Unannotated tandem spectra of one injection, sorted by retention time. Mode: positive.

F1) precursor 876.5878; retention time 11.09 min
"m/z","Abund"
"245.2280","11.2"
"262.2508","100.0"
"263.2571","14.2"
"280.2648","11.4"
"283.0191","12.8"
"516.4756","24.9"
"517.4819","21.8"
"518.4886","12.4"
"534.4868","28.3"
"535.4976","17.1"

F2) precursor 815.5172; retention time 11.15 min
"m/z","Abund"
"123.0798","7.1"
"184.0738","100.0"
"261.2219","7.4"
"303.2296","7.0"
"521.3040","10.6"
"522.3094","7.9"
"535.2863","18.1"
"812.4901","11.5"
"813.5168","10.8"
"815.5233","93.1"

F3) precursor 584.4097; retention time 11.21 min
"m/z","Abund"
"145.1003","65.7"
"157.0989","67.5"
"159.1164","46.9"
"165.0916","57.6"
"171.1167","54.8"
"183.1161","44.1"
"197.1321","59.1"
"221.1537","100.0"
"352.2399","59.4"
"504.3591","54.6"

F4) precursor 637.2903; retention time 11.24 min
"m/z","Abund"
"473.2306","8.4"
"503.2434","10.4"
"559.2694","100.0"
"560.2720","38.8"
"575.2587","10.3"
"578.2816","14.0"
"587.2654","18.8"
"591.2996","9.9"
"619.2875","61.2"
"620.2896","22.4"

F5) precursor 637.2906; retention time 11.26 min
"m/z","Abund"
"459.2199","8.1"
"473.2308","6.1"
"549.2845","6.8"
"559.2704","100.0"
"560.2745","40.1"
"561.2810","8.2"
"587.2650","21.6"
"588.2693","10.3"
"619.2898","57.6"
"620.2926","24.0"

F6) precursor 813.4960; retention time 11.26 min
"m/z","Abund"
"184.0728","100.0"
"185.0789","10.2"
"259.2062","11.6"
"317.2008","11.7"
"335.2565","15.9"
"519.2943","93.9"
"520.2991","19.1"
"521.3017","19.7"
"535.2847","63.3"
"536.2842","14.0"

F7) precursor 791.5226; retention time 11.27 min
"m/z","Abund"
"179.1422","17.7"
"184.0714","12.2"
"241.1930","10.9"
"259.2034","15.0"
"261.2222","13.0"
"277.2159","32.2"
"335.2574","100.0"
"336.2564","21.9"
"351.2515","25.4"
"611.4684","14.6"

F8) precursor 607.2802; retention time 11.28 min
"m/z","Abund"
"460.2226","10.3"
"461.2358","13.0"
"462.2320","4.7"
"495.4086","6.7"
"506.2552","4.4"
"547.2696","100.0"
"548.2724","38.3"
"549.2727","5.6"
"575.2706","4.5"
"578.2591","5.6"

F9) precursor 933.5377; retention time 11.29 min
"m/z","Abund"
"277.2099","11.5"
"313.2733","12.2"
"314.2781","6.4"
"351.2546","5.9"
"589.4955","6.2"
"590.4976","4.9"
"655.3358","7.6"
"681.3536","14.1"
"682.3439","5.2"
"933.5516","100.0"

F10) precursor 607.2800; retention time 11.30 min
"m/z","Abund"
"459.2151","5.6"
"460.2239","10.1"
"461.2308","11.4"
"462.2363","4.6"
"505.2228","5.3"
"547.2691","100.0"
"548.2725","37.8"
"549.2772","7.3"
"575.2650","5.4"
"579.2961","4.8"

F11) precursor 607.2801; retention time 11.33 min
"m/z","Abund"
"459.2180","4.9"
"460.2251","9.9"
"461.2318","12.0"
"505.2245","4.9"
"519.2400","4.4"
"547.2697","100.0"
"548.2729","35.3"
"549.2767","6.8"
"575.2654","5.6"
"579.2950","4.3"

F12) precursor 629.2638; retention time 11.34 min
"m/z","Abund"
"109.0984","3.2"
"121.1004","5.4"
"171.1087","3.3"
"239.2336","4.2"
"259.2063","3.5"
"335.2580","7.9"
"517.3838","15.7"
"518.3867","3.2"
"519.4000","3.7"
"629.2719","100.0"

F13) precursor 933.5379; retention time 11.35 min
"m/z","Abund"
"179.1405","75.4"
"277.2119","54.9"
"313.2722","87.2"
"351.2498","70.4"
"589.4813","100.0"
"590.4792","71.7"
"655.3213","94.8"
"656.3309","54.0"
"681.3482","96.0"
"682.3481","49.3"

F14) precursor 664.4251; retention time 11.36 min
"m/z","Abund"
"423.3067","20.3"
"495.2664","100.0"
"496.2273","17.5"
"496.2723","20.1"
"515.1359","19.4"
"516.1502","26.4"
"551.3259","36.1"
"552.3253","21.7"
"553.3248","18.9"
"622.0446","25.3"

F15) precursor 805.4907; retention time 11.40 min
"m/z","Abund"
"95.0851","14.0"
"184.0720","100.0"
"335.2541","36.0"
"336.2650","13.6"
"497.3076","64.4"
"498.3195","16.7"
"549.1981","12.4"
"549.2717","65.1"
"550.2645","12.4"
"643.4480","13.9"

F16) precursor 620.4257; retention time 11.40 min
"m/z","Abund"
"331.9529","10.7"
"393.9698","22.1"
"413.9760","14.1"
"415.9728","12.8"
"455.9870","18.9"
"475.9916","20.3"
"477.9887","35.2"
"540.0065","100.0"
"541.0078","10.2"
"558.0154","32.2"

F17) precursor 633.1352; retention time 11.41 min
"m/z","Abund"
"137.0590","49.0"
"223.0630","49.4"
"227.0396","45.3"
"285.0056","52.6"
"301.0576","70.9"
"355.0656","73.4"
"356.0690","42.1"
"357.0663","76.7"
"360.0234","42.1"
"519.4036","100.0"

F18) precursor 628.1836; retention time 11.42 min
"m/z","Abund"
"223.0636","56.7"
"225.0430","43.9"
"281.0508","15.5"
"285.0098","49.0"
"299.0617","67.4"
"300.0603","15.6"
"355.0688","100.0"
"356.0711","32.3"
"357.0696","17.9"
"359.0278","23.9"

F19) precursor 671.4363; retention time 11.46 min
"m/z","Abund"
"95.0758","5.0"
"313.2631","7.3"
"335.1828","100.0"
"336.1832","20.3"
"337.2099","5.0"
"337.2719","8.8"
"391.1316","4.3"
"391.2068","42.9"
"392.2099","13.0"
"669.4541","11.6"

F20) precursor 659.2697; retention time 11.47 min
"m/z","Abund"
"509.1899","24.1"
"527.1984","58.2"
"541.2222","25.0"
"542.2245","80.7"
"574.2197","25.0"
"585.2555","28.4"
"627.2466","28.2"
"628.2650","100.0"
"629.2648","97.2"
"630.2834","30.0"

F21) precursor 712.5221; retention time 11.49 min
"m/z","Abund"
"231.2101","8.9"
"243.2069","5.5"
"248.2347","14.9"
"260.2367","100.0"
"261.2402","17.5"
"262.2476","4.8"
"272.2548","4.3"
"278.2475","16.7"
"514.4690","5.1"
"532.4714","10.2"

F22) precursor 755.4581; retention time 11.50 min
"m/z","Abund"
"184.0724","100.0"
"306.2751","10.5"
"321.2455","11.0"
"342.2784","8.5"
"373.1744","8.2"
"491.2579","62.9"
"492.2660","11.3"
"505.2754","24.6"
"506.2756","16.6"
"629.4383","21.3"

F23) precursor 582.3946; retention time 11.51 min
"m/z","Abund"
"121.0992","29.0"
"133.0993","24.4"
"145.1007","26.9"
"157.1006","38.4"
"159.1151","25.6"
"209.1302","30.4"
"273.1843","100.0"
"352.2369","41.5"
"365.2430","27.5"
"444.2977","25.7"

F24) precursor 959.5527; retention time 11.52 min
"m/z","Abund"
"127.0365","8.3"
"146.0590","6.8"
"261.2221","11.3"
"286.0816","7.5"
"335.2603","15.9"
"405.1367","7.5"
"681.3431","100.0"
"682.3569","36.9"
"683.3350","8.0"
"797.5096","12.0"

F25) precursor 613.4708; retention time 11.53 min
"m/z","Abund"
"109.0993","34.0"
"133.0999","31.9"
"147.1138","45.1"
"159.1130","30.9"
"161.1329","33.4"
"173.1307","45.2"
"259.2046","39.4"
"261.2207","70.2"
"335.2562","100.0"
"337.2705","34.2"

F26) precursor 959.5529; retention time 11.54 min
"m/z","Abund"
"335.2596","8.3"
"519.2912","6.0"
"681.3457","100.0"
"682.3485","38.8"
"683.3499","9.8"
"797.5069","9.0"

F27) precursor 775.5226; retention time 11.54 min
"m/z","Abund"
"121.1006","8.9"
"161.1341","8.5"
"173.1317","9.5"
"184.0731","7.7"
"259.2074","8.4"
"261.2205","25.3"
"335.2564","100.0"
"336.2613","22.3"
"337.2708","9.5"
"613.4811","10.8"

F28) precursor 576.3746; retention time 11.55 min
"m/z","Abund"
"133.0852","41.5"
"197.0783","24.5"
"243.1251","20.0"
"333.1919","35.8"
"377.2068","28.6"
"403.1939","20.3"
"404.2054","25.3"
"459.2745","18.4"
"537.3003","100.0"
"538.3180","26.9"

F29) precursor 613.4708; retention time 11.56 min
"m/z","Abund"
"109.0987","34.1"
"135.1155","43.3"
"147.1165","38.2"
"159.1163","37.3"
"173.1308","37.3"
"259.2060","43.8"
"261.2202","69.9"
"335.2580","100.0"
"337.2732","37.3"
"595.4703","39.3"

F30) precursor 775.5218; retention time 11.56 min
"m/z","Abund"
"121.1000","8.8"
"135.1158","9.3"
"149.1307","8.8"
"173.1312","7.4"
"259.2066","9.3"
"261.2208","28.6"
"335.2574","100.0"
"336.2607","20.2"
"369.2439","8.5"
"613.4825","13.3"

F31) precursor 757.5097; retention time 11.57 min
"m/z","Abund"
"107.0856","10.1"
"119.0854","10.9"
"135.1152","10.9"
"159.1151","10.8"
"173.1316","9.9"
"184.0724","100.0"
"261.2199","18.8"
"335.2543","22.2"
"336.2612","12.7"
"629.4471","13.4"

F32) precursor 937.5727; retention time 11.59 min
"m/z","Abund"
"121.1014","7.9"
"259.2072","8.3"
"261.2216","26.0"
"333.2375","7.3"
"335.2570","100.0"
"336.2606","26.1"
"337.2710","12.7"
"387.2494","7.2"
"613.4807","18.8"
"614.4842","8.8"

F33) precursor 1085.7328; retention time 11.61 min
"m/z","Abund"
"607.2875","100.0"
"623.0606","33.5"

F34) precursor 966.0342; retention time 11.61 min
"m/z","Abund"
"335.1509","40.0"
"335.2600","100.0"
"336.2608","34.0"
"497.3113","26.5"
"659.3656","28.5"
"831.4594","32.6"
"833.4589","20.5"
"961.5917","20.4"
"962.5760","79.8"
"963.5796","33.0"

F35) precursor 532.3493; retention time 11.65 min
"m/z","Abund"
"251.0496","88.2"
"305.1580","97.8"
"530.3587","100.0"

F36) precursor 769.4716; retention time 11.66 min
"m/z","Abund"
"135.1161","9.3"
"156.9495","9.5"
"184.0722","54.2"
"277.1807","10.7"
"337.2765","18.5"
"489.2337","19.1"
"491.2424","9.5"
"519.2939","20.4"
"600.4222","13.3"
"767.4671","100.0"

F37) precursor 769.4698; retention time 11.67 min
"m/z","Abund"
"149.1345","11.1"
"184.0722","21.9"
"209.0816","11.8"
"277.1869","11.4"
"313.2782","10.5"
"489.2451","26.2"
"491.2644","13.4"
"492.2589","10.1"
"519.2978","11.9"
"767.4716","100.0"

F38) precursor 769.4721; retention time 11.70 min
"m/z","Abund"
"109.0994","4.7"
"135.1127","5.0"
"184.0687","5.6"
"277.1846","4.9"
"489.2439","7.3"
"490.2434","4.5"
"491.2654","19.3"
"519.2922","6.5"
"767.4743","93.4"
"769.4831","100.0"

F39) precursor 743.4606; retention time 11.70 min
"m/z","Abund"
"184.0735","4.4"
"307.2231","16.3"
"308.2300","4.7"
"333.2430","5.0"
"491.2605","31.4"
"492.2661","11.3"
"493.2781","12.5"
"494.2828","8.6"
"571.4672","4.8"
"743.4702","100.0"

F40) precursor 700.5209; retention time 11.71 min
"m/z","Abund"
"184.0749","16.3"
"236.2382","10.0"
"248.2371","100.0"
"249.2413","22.1"
"250.2567","7.3"
"262.2521","37.9"
"266.2462","12.6"
"502.4596","17.6"
"503.4577","6.6"
"520.4631","6.5"

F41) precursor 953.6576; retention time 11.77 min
"m/z","Abund"
"184.0680","72.0"
"253.0940","68.0"
"313.2142","61.6"
"335.2570","85.6"
"951.5876","100.0"

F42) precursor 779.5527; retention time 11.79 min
"m/z","Abund"
"119.0889","5.2"
"121.0986","9.3"
"161.1357","7.8"
"184.0730","100.0"
"259.2061","15.1"
"333.2383","7.5"
"341.3045","11.8"
"615.5040","31.5"
"616.5003","14.4"
"617.4968","5.2"

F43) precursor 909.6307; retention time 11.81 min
"m/z","Abund"
"163.1111","98.7"
"175.1459","100.0"

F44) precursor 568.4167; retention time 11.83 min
"m/z","Abund"
"119.0849","51.7"
"133.0997","49.0"
"145.1001","100.0"
"157.1011","63.8"
"159.1162","59.7"
"171.1160","65.4"
"175.1482","48.3"
"183.1153","52.5"
"197.1325","61.2"
"209.1321","76.2"

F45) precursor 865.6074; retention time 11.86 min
"m/z","Abund"
"622.2977","5.5"
"865.6190","100.0"

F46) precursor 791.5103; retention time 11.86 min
"m/z","Abund"
"110.1009","10.8"
"184.0720","100.0"
"185.0793","26.5"
"317.2178","10.6"
"387.2849","13.2"
"497.3067","33.7"
"535.2863","18.7"
"621.3058","90.4"
"622.3126","35.6"
"623.3251","13.5"

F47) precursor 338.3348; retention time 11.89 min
"m/z","Abund"
"93.0686","60.6"
"95.0833","71.7"
"97.0991","62.2"
"107.0840","92.6"
"109.0998","56.2"
"111.0792","74.9"
"114.0903","59.7"
"121.0995","100.0"
"135.1149","96.4"
"149.1311","48.2"

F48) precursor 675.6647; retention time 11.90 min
"m/z","Abund"
"109.1010","11.0"
"153.1280","6.3"
"156.1389","6.5"
"184.0727","12.5"
"268.2679","7.6"
"303.3021","20.8"
"321.3153","30.9"
"322.3224","8.4"
"338.3423","100.0"
"339.3445","26.9"

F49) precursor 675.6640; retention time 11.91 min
"m/z","Abund"
"97.1004","9.2"
"111.1160","8.9"
"114.0895","8.3"
"135.1148","9.3"
"177.1613","8.0"
"254.2475","8.0"
"303.3028","30.2"
"321.3141","37.5"
"338.3400","100.0"
"339.3437","22.2"

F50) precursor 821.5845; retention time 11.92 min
"m/z","Abund"
"184.0755","2.0"
"821.5955","100.0"

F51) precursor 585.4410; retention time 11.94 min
"m/z","Abund"
"109.0988","71.6"
"133.1001","93.1"
"135.1157","77.8"
"145.0995","86.0"
"147.1157","100.0"
"173.1309","96.5"
"261.2206","76.7"
"307.2278","87.1"
"335.2583","85.1"
"567.4418","85.9"

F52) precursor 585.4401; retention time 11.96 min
"m/z","Abund"
"133.0997","68.1"
"135.1155","77.3"
"145.1005","62.2"
"147.1159","85.6"
"159.1156","74.5"
"161.1320","62.2"
"173.1316","66.2"
"307.2265","89.5"
"335.2573","100.0"
"567.4410","90.2"

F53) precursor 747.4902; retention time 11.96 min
"m/z","Abund"
"121.1000","15.1"
"133.0990","18.1"
"135.1156","18.3"
"215.1806","20.4"
"261.2208","20.5"
"307.2268","100.0"
"308.2279","14.8"
"335.2591","72.2"
"336.2594","21.1"
"585.4518","22.4"

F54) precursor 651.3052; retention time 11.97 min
"m/z","Abund"
"549.2856","7.5"
"559.2704","100.0"
"560.2737","37.2"
"561.2785","7.2"
"577.2811","7.0"
"587.2648","24.5"
"588.2679","10.2"
"591.2951","6.1"
"619.2906","66.1"
"620.2945","24.6"

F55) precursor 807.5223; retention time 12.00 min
"m/z","Abund"
"121.0979","8.9"
"149.1317","7.4"
"184.0727","100.0"
"215.1754","9.3"
"233.1882","10.1"
"261.2207","10.5"
"307.2278","43.5"
"335.2580","38.6"
"336.2593","11.5"
"567.4415","10.3"

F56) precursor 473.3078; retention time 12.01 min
"m/z","Abund"
"249.0685","63.9"
"250.0743","9.7"
"251.0503","20.6"
"305.1281","89.2"
"306.1324","14.2"
"307.1116","7.7"
"361.1918","100.0"
"362.1993","35.2"
"363.1922","7.2"
"417.2534","11.5"

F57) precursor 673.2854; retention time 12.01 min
"m/z","Abund"
"159.0872","65.9"
"509.1871","39.6"
"527.2031","84.0"
"542.2220","63.1"
"543.2298","47.7"
"641.2695","48.7"
"642.2753","99.5"
"643.2852","100.0"
"670.4613","57.3"
"671.4842","58.7"

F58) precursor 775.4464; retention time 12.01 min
"m/z","Abund"
"184.0719","13.5"
"215.1813","17.7"
"307.2253","51.9"
"335.2568","28.9"
"469.2837","28.9"
"470.2789","13.3"
"493.2688","15.1"
"771.4938","36.7"
"772.5014","100.0"
"773.5004","22.7"

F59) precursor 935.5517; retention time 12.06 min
"m/z","Abund"
"313.2791","8.4"
"335.2666","5.8"
"491.2658","5.7"
"657.3425","35.6"
"681.3466","19.1"
"769.4164","6.7"
"769.4858","100.0"
"770.4908","39.3"
"773.5184","11.7"
"933.1995","6.1"

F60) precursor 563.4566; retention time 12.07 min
"m/z","Abund"
"107.0851","17.3"
"109.1007","14.5"
"135.1147","25.9"
"149.1315","20.1"
"205.1937","16.0"
"215.1796","54.6"
"233.1910","46.5"
"307.2271","40.3"
"313.2735","100.0"
"314.2760","25.3"

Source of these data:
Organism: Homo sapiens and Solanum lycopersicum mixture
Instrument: maXis
Extract: 70/30 methanol/water, SPE Oasis HLB
Serum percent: 0
Material: mixture of human serum (NIST SRM 1950), human fecal extracts and tomato seedling extract
Data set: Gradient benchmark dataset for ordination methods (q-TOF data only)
